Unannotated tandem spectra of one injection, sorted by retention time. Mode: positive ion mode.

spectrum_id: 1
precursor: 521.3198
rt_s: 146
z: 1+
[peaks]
177.089 | 1000
207.099 | 732
253.141 | 40
283.152 | 358
301.163 | 55

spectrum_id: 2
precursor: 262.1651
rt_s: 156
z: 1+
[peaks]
83.033 | 46
90.977 | 1000
91.906 | 57
96.131 | 53
167.829 | 53
220.936 | 124
221.127 | 96

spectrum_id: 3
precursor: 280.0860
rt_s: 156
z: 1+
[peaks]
86.060 | 143
90.977 | 52
103.903 | 25
111.026 | 1000
112.034 | 91
113.042 | 131
113.059 | 29
114.904 | 26
159.030 | 986
181.159 | 29
190.158 | 28
239.089 | 523
280.088 | 186

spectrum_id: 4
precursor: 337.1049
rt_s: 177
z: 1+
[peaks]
137.060 | 33
214.812 | 40
250.300 | 43
337.105 | 1000

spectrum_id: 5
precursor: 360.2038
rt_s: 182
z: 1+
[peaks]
80.876 | 36
81.024 | 46
105.033 | 51
125.060 | 39
150.055 | 82
154.050 | 150
163.075 | 175
178.085 | 46
194.081 | 250
196.096 | 106
212.093 | 49
222.077 | 113
226.108 | 709
240.087 | 819
254.104 | 84
258.134 | 483
261.941 | 41
272.114 | 283
304.139 | 1000

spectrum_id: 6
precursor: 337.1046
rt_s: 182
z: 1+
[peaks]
100.950 | 39
110.054 | 34
110.121 | 32
228.147 | 35
234.120 | 35
271.797 | 38
337.105 | 1000

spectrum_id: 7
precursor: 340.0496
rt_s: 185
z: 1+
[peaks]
84.960 | 1000
102.970 | 204
317.034 | 846
335.045 | 157

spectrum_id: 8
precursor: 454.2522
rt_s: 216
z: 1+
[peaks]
79.951 | 22
124.076 | 70
139.076 | 24
154.806 | 20
298.102 | 28
331.181 | 112
342.127 | 24
342.197 | 533
343.205 | 372
343.244 | 29
365.168 | 64
395.200 | 36
408.208 | 50
409.195 | 24
410.223 | 253
413.269 | 67
454.251 | 1000

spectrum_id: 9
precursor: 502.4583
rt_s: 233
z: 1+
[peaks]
79.074 | 10
102.001 | 12
140.143 | 141
202.973 | 12
251.199 | 74
277.214 | 27
363.324 | 54
385.766 | 14
389.339 | 19
390.334 | 180
390.381 | 18
502.460 | 1000

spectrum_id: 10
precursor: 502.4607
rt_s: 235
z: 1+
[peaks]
140.144 | 127
168.944 | 12
173.096 | 10
251.199 | 65
277.214 | 40
363.323 | 42
389.339 | 18
390.334 | 189
455.185 | 18
502.460 | 1000

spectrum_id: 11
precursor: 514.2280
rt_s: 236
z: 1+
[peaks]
111.044 | 31
149.024 | 72
155.070 | 396
193.050 | 276
237.076 | 139
255.086 | 31
281.102 | 86
365.126 | 32
409.150 | 144
453.176 | 1000

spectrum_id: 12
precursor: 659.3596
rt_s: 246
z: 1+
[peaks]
91.902 | 37
100.873 | 27
144.816 | 27
163.073 | 170
177.089 | 1000
207.099 | 835
239.125 | 77
253.140 | 94
269.136 | 71
283.152 | 396
301.163 | 78
356.386 | 37
376.760 | 24
445.222 | 37
607.950 | 28

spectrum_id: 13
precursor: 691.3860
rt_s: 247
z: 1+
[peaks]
91.862 | 39
163.073 | 301
177.089 | 1000
207.099 | 963
226.838 | 48
239.125 | 254
253.141 | 79
269.136 | 50
283.152 | 491
285.323 | 44
301.161 | 116
439.282 | 47
632.407 | 44

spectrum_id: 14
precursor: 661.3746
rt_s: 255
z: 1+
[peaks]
163.073 | 36
177.089 | 1000
207.099 | 905
239.125 | 20
253.140 | 49
269.135 | 62
283.152 | 650
301.162 | 163
315.178 | 42

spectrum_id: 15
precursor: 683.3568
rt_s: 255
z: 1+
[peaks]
107.040 | 37
153.022 | 39
205.957 | 60
285.253 | 47
323.402 | 43
337.160 | 1000
337.197 | 73
369.186 | 187
592.538 | 47
683.356 | 307

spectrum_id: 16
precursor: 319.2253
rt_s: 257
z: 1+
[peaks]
95.086 | 22
113.060 | 35
119.085 | 15
159.080 | 20
201.127 | 30
203.107 | 108
205.086 | 134
207.101 | 23
210.186 | 25
215.143 | 28
217.086 | 20
231.102 | 272
233.118 | 50
241.123 | 41
242.211 | 166
255.174 | 18
257.191 | 174
265.159 | 48
283.170 | 136
301.180 | 496
301.214 | 23
319.225 | 1000

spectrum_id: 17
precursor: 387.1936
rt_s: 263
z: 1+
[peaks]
83.049 | 110
101.060 | 47
115.087 | 31
175.016 | 570
227.047 | 39
231.079 | 80
275.068 | 159
327.230 | 51
331.131 | 1000
387.194 | 143

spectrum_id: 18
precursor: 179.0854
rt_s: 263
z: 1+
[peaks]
95.086 | 34
109.944 | 29
120.053 | 26
155.976 | 47
172.106 | 483
179.086 | 1000

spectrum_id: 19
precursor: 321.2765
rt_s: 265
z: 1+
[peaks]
81.070 | 23
91.904 | 22
95.086 | 28
100.132 | 26
109.101 | 25
121.101 | 30
135.117 | 49
139.073 | 24
140.143 | 23
147.115 | 24
177.089 | 115
207.100 | 53
209.151 | 1000
300.779 | 35
303.231 | 36
321.276 | 936

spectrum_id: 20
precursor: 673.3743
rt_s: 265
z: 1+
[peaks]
177.089 | 1000
207.099 | 830
253.141 | 45
283.152 | 431
301.162 | 84
377.213 | 22

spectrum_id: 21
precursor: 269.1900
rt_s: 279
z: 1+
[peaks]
81.070 | 144
93.070 | 182
95.049 | 199
95.086 | 444
105.070 | 247
107.086 | 196
109.101 | 234
119.086 | 410
121.101 | 188
131.086 | 350
133.101 | 291
143.086 | 168
145.101 | 369
157.101 | 274
159.117 | 196
171.117 | 430
173.133 | 500
185.133 | 472
187.148 | 164
199.148 | 165
213.127 | 146
269.192 | 1000

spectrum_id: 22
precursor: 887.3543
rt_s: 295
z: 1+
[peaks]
121.029 | 1000
160.039 | 291
215.071 | 98
444.181 | 475

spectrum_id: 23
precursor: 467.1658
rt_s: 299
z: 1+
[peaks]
91.906 | 44
104.130 | 47
104.846 | 51
112.121 | 42
119.085 | 46
179.085 | 68
194.936 | 120
262.923 | 137
464.678 | 53
467.165 | 1000

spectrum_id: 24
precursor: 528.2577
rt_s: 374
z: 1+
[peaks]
107.049 | 89
109.102 | 24
234.093 | 27
246.092 | 52
248.108 | 27
266.190 | 33
273.079 | 52
274.087 | 1000
275.095 | 24
276.048 | 25
288.103 | 26
300.103 | 136
302.118 | 40
314.118 | 25
322.054 | 403
326.157 | 25
352.134 | 23
353.141 | 58
354.149 | 160
394.217 | 43
412.227 | 168
478.276 | 116

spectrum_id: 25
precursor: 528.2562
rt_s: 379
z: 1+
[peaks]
77.086 | 30
107.049 | 64
246.091 | 46
274.087 | 1000
300.103 | 112
310.661 | 32
322.054 | 403
328.170 | 46
354.150 | 136
356.166 | 40
412.229 | 149
478.274 | 115

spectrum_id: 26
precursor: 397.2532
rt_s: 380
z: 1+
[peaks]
95.086 | 21
111.117 | 164
175.016 | 919
231.078 | 1000
249.088 | 26
272.105 | 24
287.141 | 227

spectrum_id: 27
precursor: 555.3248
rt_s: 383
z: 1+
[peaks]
123.044 | 181
137.060 | 153
147.044 | 171
149.060 | 1000
161.060 | 512
163.075 | 531
175.075 | 312
177.091 | 155
189.091 | 236
191.107 | 117
201.090 | 58
203.107 | 152
217.122 | 149
231.139 | 67
257.154 | 45
259.170 | 569
261.186 | 84
271.169 | 53
273.185 | 68
309.161 | 56
519.349 | 80
555.331 | 506

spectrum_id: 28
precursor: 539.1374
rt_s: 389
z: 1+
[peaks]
83.086 | 22
161.060 | 29
215.082 | 353
216.087 | 27
237.066 | 334
237.089 | 24
319.145 | 929
320.149 | 22
321.151 | 24
375.130 | 24
401.069 | 1000
425.187 | 23
426.194 | 51
457.212 | 61
507.113 | 29
508.118 | 67
539.137 | 727

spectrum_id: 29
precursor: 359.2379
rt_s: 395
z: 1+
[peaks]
85.975 | 41
85.980 | 163
86.988 | 145
107.049 | 70
160.123 | 166
190.961 | 36
223.104 | 38
228.185 | 330
242.815 | 39
267.976 | 42
295.238 | 55
296.250 | 64
359.238 | 1000

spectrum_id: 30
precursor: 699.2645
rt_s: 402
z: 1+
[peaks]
215.107 | 60
445.711 | 42
467.208 | 267
477.230 | 72
481.226 | 77
482.232 | 88
501.332 | 70
505.224 | 389
523.243 | 47
540.287 | 38
567.219 | 44
581.239 | 143
625.230 | 847
631.290 | 53
640.253 | 301
642.416 | 47
667.236 | 88
699.267 | 1000

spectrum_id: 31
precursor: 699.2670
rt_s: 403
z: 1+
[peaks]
130.048 | 46
216.014 | 45
231.136 | 60
246.808 | 55
297.180 | 47
320.911 | 48
467.210 | 205
482.231 | 69
501.332 | 96
505.223 | 364
581.239 | 97
625.229 | 756
631.295 | 104
640.255 | 319
699.267 | 1000

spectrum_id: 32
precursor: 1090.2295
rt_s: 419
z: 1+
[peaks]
83.085 | 47
91.906 | 88
97.875 | 34
119.022 | 36
127.134 | 36
190.875 | 37
356.096 | 46
358.105 | 46
374.103 | 445
411.918 | 39
456.180 | 52
493.807 | 48
536.107 | 1000
537.115 | 76
538.105 | 893
540.212 | 48
733.545 | 57
742.205 | 40
764.602 | 41
829.004 | 40
994.866 | 48

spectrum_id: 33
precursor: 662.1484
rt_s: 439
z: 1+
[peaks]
106.887 | 55
198.224 | 66
534.237 | 146
662.149 | 1000

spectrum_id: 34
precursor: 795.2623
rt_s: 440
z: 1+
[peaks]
90.977 | 106
91.902 | 34
91.907 | 25
121.963 | 21
158.965 | 28
237.818 | 23
399.438 | 27
659.288 | 1000
727.274 | 114

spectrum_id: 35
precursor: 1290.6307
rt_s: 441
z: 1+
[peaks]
83.049 | 22
91.903 | 43
147.117 | 54
190.899 | 20
337.024 | 149
393.086 | 132
452.105 | 20
469.119 | 72
525.180 | 278
581.243 | 619
593.336 | 24
637.306 | 1000
791.334 | 21
914.149 | 20
1264.950 | 26

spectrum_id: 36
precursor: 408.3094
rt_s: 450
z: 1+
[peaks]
81.019 | 1000
86.002 | 55
90.977 | 125
94.026 | 355
108.042 | 105
122.058 | 94
136.074 | 116
150.090 | 134
164.105 | 156
170.862 | 58
178.121 | 117
192.136 | 101
206.153 | 153
221.176 | 421
248.163 | 109
250.178 | 911
266.173 | 260
376.993 | 72
406.295 | 84

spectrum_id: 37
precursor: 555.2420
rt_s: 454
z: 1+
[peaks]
91.058 | 65
223.064 | 63
224.064 | 52
225.044 | 43
226.044 | 23
285.010 | 43
286.010 | 49
299.063 | 39
300.062 | 50
303.022 | 12
355.070 | 57
356.071 | 125
371.100 | 15
372.104 | 44
374.083 | 17
508.192 | 18
509.233 | 43
511.243 | 24
515.243 | 20
522.202 | 24
537.226 | 361
555.237 | 1000

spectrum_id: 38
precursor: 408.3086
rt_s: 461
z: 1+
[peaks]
81.019 | 1000
84.918 | 46
91.904 | 59
94.026 | 321
104.915 | 50
108.042 | 105
122.058 | 65
136.074 | 65
150.089 | 160
164.105 | 133
178.121 | 188
192.136 | 157
194.117 | 55
206.152 | 136
220.169 | 48
221.176 | 355
236.163 | 79
248.162 | 56
250.178 | 793
266.173 | 151
345.147 | 50
408.303 | 69

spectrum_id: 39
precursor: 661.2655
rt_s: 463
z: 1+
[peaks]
110.139 | 43
141.909 | 36
256.987 | 40
323.686 | 61
497.196 | 78
535.208 | 51
553.226 | 44
567.233 | 197
570.221 | 237
629.238 | 1000

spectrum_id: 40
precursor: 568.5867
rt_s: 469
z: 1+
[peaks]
88.076 | 55
284.295 | 914
285.298 | 1000
323.192 | 23
437.235 | 31
438.237 | 134
454.265 | 39
470.021 | 22
492.254 | 22
496.242 | 69
510.259 | 20
524.280 | 31
525.282 | 295
526.292 | 69
540.307 | 75

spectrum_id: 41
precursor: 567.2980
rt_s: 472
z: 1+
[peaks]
90.977 | 65
92.949 | 14
95.086 | 22
158.964 | 64
209.053 | 13
226.951 | 116
284.294 | 43
314.803 | 19
411.250 | 22
437.232 | 151
438.241 | 21
444.294 | 19
453.262 | 42
479.242 | 34
480.249 | 21
495.241 | 82
507.272 | 20
524.279 | 355
525.284 | 77
535.273 | 31
539.300 | 72
567.296 | 1000

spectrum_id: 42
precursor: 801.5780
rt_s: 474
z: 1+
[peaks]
131.002 | 25
149.012 | 36
323.225 | 171
341.237 | 1000
359.247 | 300
364.253 | 69
382.260 | 27
397.263 | 156
415.273 | 113
443.269 | 384
489.309 | 24
663.519 | 64
681.530 | 63

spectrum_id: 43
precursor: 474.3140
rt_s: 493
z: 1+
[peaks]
95.086 | 21
289.099 | 64
345.162 | 274
401.224 | 1000
457.287 | 369

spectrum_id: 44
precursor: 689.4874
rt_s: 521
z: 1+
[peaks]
163.073 | 60
177.089 | 1000
207.099 | 549
253.142 | 51
283.152 | 183
549.374 | 107
671.500 | 22

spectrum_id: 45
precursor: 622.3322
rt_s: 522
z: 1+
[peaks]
91.906 | 62
101.947 | 57
118.905 | 55
297.077 | 267
344.036 | 489
382.835 | 63
572.354 | 82
573.359 | 1000
604.320 | 262
622.325 | 107

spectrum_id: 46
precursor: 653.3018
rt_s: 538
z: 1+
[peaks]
93.930 | 25
195.899 | 26
365.894 | 26
400.411 | 26
421.239 | 45
465.229 | 313
479.245 | 46
480.256 | 107
501.114 | 25
503.244 | 372
507.275 | 45
535.271 | 512
551.261 | 40
561.252 | 69
579.261 | 1000
585.249 | 43
593.280 | 61
594.282 | 189
621.271 | 316
653.298 | 959

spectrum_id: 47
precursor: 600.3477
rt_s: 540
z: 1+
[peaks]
107.049 | 226
234.092 | 86
246.092 | 89
274.087 | 1000
275.094 | 52
300.102 | 135
312.138 | 66
322.054 | 388
322.121 | 67
323.131 | 75
324.139 | 365
326.154 | 54
338.118 | 86
339.126 | 194
340.134 | 481
342.150 | 77
354.150 | 111
498.339 | 54
520.358 | 826
550.368 | 347
582.339 | 154
600.351 | 172

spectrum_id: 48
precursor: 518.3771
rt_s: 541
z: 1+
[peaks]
249.068 | 119
305.130 | 370
361.193 | 1000
417.256 | 445
473.318 | 354

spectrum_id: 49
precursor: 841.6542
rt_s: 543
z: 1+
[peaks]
87.010 | 35
301.141 | 115
413.213 | 80
413.267 | 1000
451.376 | 754
474.908 | 42
480.805 | 42

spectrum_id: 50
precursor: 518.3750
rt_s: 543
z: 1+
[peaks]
249.068 | 125
305.130 | 356
361.193 | 1000
417.256 | 478
473.318 | 430

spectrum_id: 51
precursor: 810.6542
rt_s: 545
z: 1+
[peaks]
249.068 | 129
305.130 | 356
361.193 | 1000
417.256 | 509
473.318 | 347

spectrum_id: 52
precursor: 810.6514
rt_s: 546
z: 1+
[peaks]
249.068 | 130
305.130 | 377
361.193 | 1000
417.255 | 502
473.318 | 338

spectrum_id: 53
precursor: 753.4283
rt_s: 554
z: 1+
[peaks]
83.086 | 23
367.088 | 31
399.117 | 317
411.080 | 703
431.142 | 138
443.106 | 1000
689.377 | 53
709.440 | 132
721.400 | 79

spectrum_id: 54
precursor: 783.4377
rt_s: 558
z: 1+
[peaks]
91.906 | 30
146.960 | 27
261.272 | 26
354.133 | 27
397.103 | 74
409.066 | 87
411.080 | 43
429.127 | 263
441.091 | 488
461.153 | 88
473.118 | 1000
505.143 | 207
751.412 | 137
783.435 | 223

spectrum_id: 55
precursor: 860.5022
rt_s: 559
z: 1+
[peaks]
79.066 | 31
80.934 | 34
411.082 | 46
412.086 | 53
413.097 | 100
506.190 | 97
520.208 | 58
538.216 | 66
550.179 | 1000
550.311 | 39
564.197 | 38
582.205 | 79
799.932 | 34
828.478 | 536
860.496 | 241

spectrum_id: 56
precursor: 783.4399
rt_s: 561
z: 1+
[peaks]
79.909 | 31
89.870 | 26
91.904 | 44
149.083 | 29
168.145 | 38
383.086 | 38
409.065 | 108
413.064 | 44
429.129 | 181
441.091 | 438
444.333 | 36
461.160 | 41
473.051 | 60
473.117 | 1000
505.144 | 132
751.416 | 184
783.443 | 108

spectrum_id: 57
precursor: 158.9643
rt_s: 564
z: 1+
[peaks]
90.977 | 1000

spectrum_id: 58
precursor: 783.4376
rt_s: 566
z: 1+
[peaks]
397.102 | 59
409.065 | 94
411.082 | 25
413.054 | 21
429.128 | 161
441.091 | 420
461.154 | 52
472.111 | 38
473.117 | 1000
505.141 | 78
739.453 | 27
751.416 | 169
783.434 | 109

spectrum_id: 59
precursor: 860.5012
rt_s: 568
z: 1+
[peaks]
91.904 | 59
101.887 | 49
186.164 | 53
412.086 | 92
413.098 | 86
506.193 | 168
538.218 | 73
550.178 | 1000
581.674 | 55
582.208 | 65
816.517 | 73
828.480 | 205

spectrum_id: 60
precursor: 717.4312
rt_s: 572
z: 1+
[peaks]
83.086 | 22
91.902 | 21
177.088 | 107
207.100 | 78
244.061 | 448
258.077 | 70
283.155 | 21
286.071 | 1000
304.082 | 509
573.162 | 20

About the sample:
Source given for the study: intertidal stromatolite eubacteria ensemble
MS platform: Q Exactive
Preparation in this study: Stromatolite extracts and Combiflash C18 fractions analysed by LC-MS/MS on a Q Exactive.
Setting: intertidal pool
Study: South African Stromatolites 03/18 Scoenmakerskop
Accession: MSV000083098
